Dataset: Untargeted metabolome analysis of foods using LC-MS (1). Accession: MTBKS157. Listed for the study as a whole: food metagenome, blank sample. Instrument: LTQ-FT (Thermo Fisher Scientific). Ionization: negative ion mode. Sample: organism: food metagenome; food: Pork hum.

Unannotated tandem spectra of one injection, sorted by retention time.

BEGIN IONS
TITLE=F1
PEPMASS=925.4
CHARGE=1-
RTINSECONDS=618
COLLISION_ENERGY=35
472.2 29
736.4 100
END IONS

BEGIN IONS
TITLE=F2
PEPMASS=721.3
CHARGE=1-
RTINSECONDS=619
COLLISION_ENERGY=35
225.1 27
473.2 100
473.8 1
495.3 14
END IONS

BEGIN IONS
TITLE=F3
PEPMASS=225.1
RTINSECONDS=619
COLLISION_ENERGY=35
88.0 4
110.0 4
154.0 100
163.1 31
181.1 5
207.1 6
208.2 2
END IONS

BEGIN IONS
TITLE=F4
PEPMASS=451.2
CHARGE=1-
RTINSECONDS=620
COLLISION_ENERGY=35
154.1 4
225.2 100
END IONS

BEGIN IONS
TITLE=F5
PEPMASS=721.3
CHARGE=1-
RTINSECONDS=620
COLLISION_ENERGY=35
225.2 32
473.3 100
495.3 11
END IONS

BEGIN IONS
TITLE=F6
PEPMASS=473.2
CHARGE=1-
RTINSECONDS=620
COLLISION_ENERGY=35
154.0 8
163.1 2
225.1 100
226.2 14
247.2 1
END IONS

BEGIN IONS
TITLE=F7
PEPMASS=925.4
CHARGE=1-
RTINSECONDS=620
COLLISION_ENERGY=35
535.6 11
604.2 15
669.0 65
677.2 19
699.2 15
779.1 100
781.3 30
885.7 59
907.0 16
END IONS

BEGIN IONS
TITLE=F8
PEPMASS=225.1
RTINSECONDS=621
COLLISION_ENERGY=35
87.9 3
110.0 4
154.0 100
163.0 30
181.1 5
207.1 6
END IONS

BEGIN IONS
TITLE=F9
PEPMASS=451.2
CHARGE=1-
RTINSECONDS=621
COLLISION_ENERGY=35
154.0 3
225.1 100
END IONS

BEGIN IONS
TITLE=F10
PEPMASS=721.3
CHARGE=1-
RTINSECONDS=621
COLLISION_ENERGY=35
225.2 29
473.2 100
495.3 16
END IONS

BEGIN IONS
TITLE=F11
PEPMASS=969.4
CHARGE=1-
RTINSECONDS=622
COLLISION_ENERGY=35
473.2 100
495.2 2
517.2 4
721.3 2
743.2 30
END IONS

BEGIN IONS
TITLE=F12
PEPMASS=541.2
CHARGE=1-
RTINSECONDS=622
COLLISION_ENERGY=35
225.1 5
473.2 27
495.2 100
END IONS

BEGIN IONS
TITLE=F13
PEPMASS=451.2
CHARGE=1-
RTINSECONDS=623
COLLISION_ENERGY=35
154.0 3
163.1 1
225.1 100
226.1 2
315.1 3
383.1 12
END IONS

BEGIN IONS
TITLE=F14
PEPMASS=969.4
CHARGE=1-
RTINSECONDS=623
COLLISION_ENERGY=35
473.2 100
495.3 1
517.2 2
721.1 4
743.2 31
END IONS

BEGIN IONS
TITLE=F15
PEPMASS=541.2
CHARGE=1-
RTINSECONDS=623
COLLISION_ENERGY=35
225.2 6
473.3 26
495.2 100
END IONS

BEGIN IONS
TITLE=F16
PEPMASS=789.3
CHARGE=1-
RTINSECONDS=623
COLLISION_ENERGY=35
247.9 4
447.3 15
448.2 6
473.3 10
481.3 4
483.3 4
501.5 4
502.1 24
510.4 20
517.3 54
518.4 79
519.2 59
534.1 4
540.9 9
561.9 2
563.1 7
564.5 9
628.0 18
653.1 3
701.4 10
718.3 15
721.1 7
743.3 50
747.2 3
754.3 20
758.8 2
760.1 24
771.2 41
772.2 100
END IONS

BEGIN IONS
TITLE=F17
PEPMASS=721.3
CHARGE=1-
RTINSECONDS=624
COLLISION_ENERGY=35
225.1 28
473.2 100
474.2 6
495.2 13
496.4 1
END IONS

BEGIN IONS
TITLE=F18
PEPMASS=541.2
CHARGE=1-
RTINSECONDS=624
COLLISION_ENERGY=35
225.1 7
473.2 28
495.2 100
END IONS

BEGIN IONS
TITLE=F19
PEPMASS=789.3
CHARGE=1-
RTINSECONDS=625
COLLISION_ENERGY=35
447.1 4
448.4 10
472.4 2
482.5 6
488.3 3
489.2 11
490.4 6
494.1 5
501.4 4
502.2 18
517.4 48
518.4 71
519.4 66
524.2 10
524.9 5
539.3 1
540.2 12
585.1 3
644.9 2
648.2 4
653.1 29
696.9 3
717.3 11
718.3 6
721.0 15
743.0 9
753.3 3
759.2 9
760.3 27
771.3 38
772.3 100
END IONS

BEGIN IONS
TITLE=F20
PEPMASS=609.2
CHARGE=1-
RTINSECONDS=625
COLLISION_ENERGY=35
293.0 1
473.2 3
517.3 20
563.1 100
END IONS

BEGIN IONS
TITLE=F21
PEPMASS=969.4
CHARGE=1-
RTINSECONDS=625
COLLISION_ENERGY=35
473.2 100
495.4 2
517.2 2
721.3 2
743.3 27
END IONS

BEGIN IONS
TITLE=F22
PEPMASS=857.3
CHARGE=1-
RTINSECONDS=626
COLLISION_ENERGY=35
316.9 12
484.8 6
579.4 8
585.0 9
606.9 4
630.2 12
721.4 11
743.3 9
781.4 16
787.0 4
788.7 100
789.4 18
811.3 70
END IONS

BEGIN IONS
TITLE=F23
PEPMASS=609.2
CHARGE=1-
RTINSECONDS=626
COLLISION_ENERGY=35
293.1 2
473.3 4
517.3 19
563.1 100
END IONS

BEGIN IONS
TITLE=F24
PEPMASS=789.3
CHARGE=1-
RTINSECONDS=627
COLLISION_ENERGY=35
448.4 2
481.2 10
483.1 2
501.5 2
502.3 5
512.0 1
514.3 4
517.1 11
518.3 50
519.3 50
537.2 14
552.9 3
563.0 18
585.0 6
653.1 35
666.2 8
688.2 2
717.9 10
721.1 100
743.2 50
754.2 5
759.2 20
760.3 17
771.4 48
772.3 65
END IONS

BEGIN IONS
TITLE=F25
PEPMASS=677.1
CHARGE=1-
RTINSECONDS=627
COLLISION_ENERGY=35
211.3 2
373.3 2
455.4 1
472.7 2
515.3 7
530.1 1
541.0 9
546.8 2
557.1 2
579.5 2
585.2 10
596.4 10
600.3 1
608.9 18
631.1 100
653.7 1
658.6 2
660.2 2
END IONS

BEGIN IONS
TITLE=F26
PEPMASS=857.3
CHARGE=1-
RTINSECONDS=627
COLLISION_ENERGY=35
446.3 2
585.2 5
621.1 7
631.2 8
653.0 23
675.2 9
721.1 100
743.0 7
747.1 3
788.0 5
788.6 22
789.3 74
811.1 83
813.3 11
828.2 10
840.4 1
END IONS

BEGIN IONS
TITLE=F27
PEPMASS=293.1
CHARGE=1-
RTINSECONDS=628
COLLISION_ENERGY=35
225.1 100
END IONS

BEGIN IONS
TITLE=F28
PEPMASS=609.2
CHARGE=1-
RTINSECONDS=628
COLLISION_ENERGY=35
473.3 4
517.3 22
541.0 2
563.1 100
END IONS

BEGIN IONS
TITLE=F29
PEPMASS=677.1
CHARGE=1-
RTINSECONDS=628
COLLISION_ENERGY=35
383.2 6
403.3 1
433.5 2
473.4 4
509.4 2
513.3 2
515.4 5
518.8 4
541.0 30
585.2 12
596.7 4
609.0 28
631.1 100
659.0 3
660.6 7
END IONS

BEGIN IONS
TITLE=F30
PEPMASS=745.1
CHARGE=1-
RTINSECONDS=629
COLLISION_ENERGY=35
420.0 24
463.3 27
469.3 13
481.1 38
493.4 8
495.2 8
496.3 18
503.2 80
504.2 37
505.2 40
517.0 90
518.5 19
522.1 16
597.3 12
609.1 9
637.1 32
647.8 17
653.1 5
658.1 15
672.3 14
675.4 10
676.2 8
677.0 85
690.2 7
696.1 30
699.1 88
700.4 38
701.3 27
702.0 100
703.2 96
704.2 16
716.4 24
727.1 24
END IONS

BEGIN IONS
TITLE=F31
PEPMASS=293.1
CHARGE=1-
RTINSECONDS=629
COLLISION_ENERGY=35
225.1 100
END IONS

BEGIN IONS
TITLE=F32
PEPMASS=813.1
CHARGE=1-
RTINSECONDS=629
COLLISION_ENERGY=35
549.3 9
553.1 15
575.2 7
675.8 2
677.2 25
684.9 4
738.9 5
744.8 100
766.8 8
767.4 7
783.4 14
784.0 5
796.0 25
797.1 21
END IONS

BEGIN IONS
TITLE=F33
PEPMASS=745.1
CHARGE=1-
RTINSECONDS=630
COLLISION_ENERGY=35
419.5 5
439.3 2
473.2 4
481.2 2
491.2 2
495.5 16
496.4 4
497.1 2
503.1 20
503.8 8
504.5 16
505.4 6
517.4 8
518.4 3
519.2 14
526.2 6
540.9 15
576.7 10
609.2 40
616.1 3
650.2 10
653.2 24
671.4 6
677.0 44
686.1 4
690.2 6
698.5 35
699.3 45
700.2 15
702.1 100
703.2 49
704.0 3
728.2 67
END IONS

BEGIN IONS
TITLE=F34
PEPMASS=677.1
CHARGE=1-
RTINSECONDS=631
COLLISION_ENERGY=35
312.1 2
405.1 4
450.2 1
466.7 1
473.2 17
481.2 2
508.3 6
515.2 2
540.8 69
541.5 8
585.3 1
596.9 2
608.4 8
609.1 100
616.8 2
630.1 4
631.2 10
648.0 3
650.3 1
659.3 10
659.9 2
END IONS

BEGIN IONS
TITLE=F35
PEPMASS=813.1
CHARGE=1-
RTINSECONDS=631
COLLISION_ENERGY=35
463.2 12
513.2 10
549.6 6
564.8 24
596.2 5
629.5 9
651.9 4
675.3 22
676.9 100
699.0 4
744.0 29
745.1 14
754.4 21
755.0 5
761.9 4
766.3 24
767.3 27
768.3 6
794.1 23
END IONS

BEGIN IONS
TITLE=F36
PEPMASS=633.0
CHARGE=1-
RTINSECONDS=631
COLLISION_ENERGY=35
347.4 2
428.9 3
439.1 3
501.2 5
519.0 8
564.8 22
585.9 100
587.1 31
592.4 12
593.7 4
610.1 4
615.1 5
END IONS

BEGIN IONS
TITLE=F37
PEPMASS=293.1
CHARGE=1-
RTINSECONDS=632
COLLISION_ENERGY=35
225.1 100
END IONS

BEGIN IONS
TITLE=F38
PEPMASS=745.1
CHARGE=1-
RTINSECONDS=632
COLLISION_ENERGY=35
440.3 3
471.0 3
475.5 2
481.4 2
483.4 1
495.4 3
497.3 9
503.2 18
517.1 10
518.4 13
519.6 6
527.2 6
540.8 5
541.4 1
548.0 3
565.1 3
583.2 6
584.2 3
608.8 25
609.4 9
625.1 2
642.6 5
648.9 3
653.0 24
675.8 3
676.9 33
685.2 4
698.3 2
699.0 100
700.4 20
702.2 32
703.3 13
722.9 1
727.2 5
END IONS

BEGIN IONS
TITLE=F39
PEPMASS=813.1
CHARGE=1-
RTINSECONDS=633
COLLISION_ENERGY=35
395.5 5
425.8 13
445.1 6
517.5 8
541.4 7
546.9 4
564.1 23
586.8 5
592.7 14
608.9 35
676.3 41
677.0 71
699.0 9
711.0 6
721.0 23
744.7 100
745.5 4
753.1 12
766.1 7
767.2 38
768.1 9
783.6 24
790.2 17
794.2 13
794.9 12
796.0 59
END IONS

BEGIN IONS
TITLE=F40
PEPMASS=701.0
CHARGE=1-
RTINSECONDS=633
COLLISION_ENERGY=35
429.1 1
474.5 1
518.9 8
538.5 2
555.2 2
564.7 4
586.8 4
617.0 4
632.4 3
633.1 3
653.0 8
654.3 84
655.0 100
671.3 1
END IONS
